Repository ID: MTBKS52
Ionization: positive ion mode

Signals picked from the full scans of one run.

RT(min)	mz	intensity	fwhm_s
4.06	603.112	2.3e1	4
4.06	621.095	1.3e1	3
4.07	1747.386	3.6e1	3
4.07	597.144	1.1e1	3
4.08	569.182	3.5e1	4
4.08	570.172	1.5e1	3
4.08	1294.198	2.9e1	2
4.09	436.018	3.1e1	3
4.11	610.274	3.1e1	7
4.11	130.974	2.6e1	4
4.12	841.104	1.4e1	3
4.13	151.043	3.1e1	3
4.13	465.111	1.2e1	3
4.13	115.967	1.0e1	4
4.13	114.970	1.0e1	4
4.14	691.317	1.1e1	3
4.15	619.088	3.9e1	4
4.15	145.935	1.1e1	7
4.16	1182.231	4.8e1	4
4.16	548.162	3.7e1	5
4.16	664.088	3.5e1	3
4.16	1129.295	2.5e1	4
4.16	592.621	2.1e1	3
4.16	331.559	1.7e1	4
4.16	1746.385	1.1e1	3
4.17	592.609	2.5e1	3
4.17	568.750	2.1e1	4
4.17	659.101	1.5e1	2
4.17	310.043	1.5e1	4
4.18	145.941	1.5e1	5
4.18	303.147	1.2e1	4
4.19	130.971	5.1e1	22
4.19	181.052	4.4e1	4
4.19	158.011	2.0e1	3
4.20	159.108	4.2e1	3
4.21	607.125	1.1e1	2
4.22	598.169	2.2e1	3
4.22	648.083	2.0e1	2
4.22	102.016	1.6e1	5
4.22	617.155	1.4e1	3
4.22	612.165	1.2e1	5
4.23	158.007	3.2e1	5
4.24	130.969	4.9e1	2
4.24	128.954	3.5e1	5
4.24	130.012	1.6e1	5
4.25	186.963	3.3e1	15
4.25	159.969	1.0e1	7
4.27	449.114	2.8e1	3
4.27	169.985	1.1e1	11
4.28	1244.268	2.8e1	3
4.29	598.699	1.8e1	3
4.29	486.027	1.1e1	4
4.30	529.051	3.5e1	4
4.30	653.093	1.0e1	3
4.30	102.012	9.1e0	6
4.31	577.159	2.4e1	4
4.32	111.986	1.7e1	11
4.36	112.017	1.5e1	12
4.36	579.175	1.7e1	3
4.38	105.036	2.5e1	3
4.39	147.049	1.8e1	3
4.39	112.020	1.6e1	3
4.40	566.166	3.4e1	5
4.40	337.062	2.7e1	3
4.41	169.985	1.2e1	4
4.41	801.201	3.7e1	3
4.41	464.135	2.3e1	3
4.41	809.202	1.7e1	4
4.42	1302.284	3.8e1	2
4.42	648.158	1.7e1	4
4.46	154.985	1.0e1	5
4.47	130.012	1.4e1	5
4.48	736.756	2.6e1	4
4.49	102.017	1.2e1	8
4.49	172.001	1.2e1	8
4.50	128.955	4.8e1	36
4.50	771.228	2.2e1	3
4.51	102.012	1.2e1	12
4.52	186.964	3.2e1	9
4.52	577.154	2.5e1	3
4.52	653.141	4.5e1	3
4.52	114.971	1.5e1	3
4.53	579.179	2.4e1	3
4.54	279.173	4.9e1	4
4.55	186.959	3.2e1	8
4.55	117.935	9.4e0	7
4.56	111.986	1.1e1	3
4.57	171.999	1.2e1	7
4.57	756.336	1.3e1	4
4.58	609.195	3.4e1	3
4.58	789.233	9.1e0	3
4.60	577.167	2.5e1	13
4.60	115.965	1.1e1	4
4.61	186.965	3.2e1	5
4.62	581.148	2.9e1	4
4.62	582.169	1.5e1	3
4.62	110.017	1.4e1	5
4.62	156.971	1.1e1	5
4.63	611.160	2.0e1	3
4.63	356.232	1.8e1	3
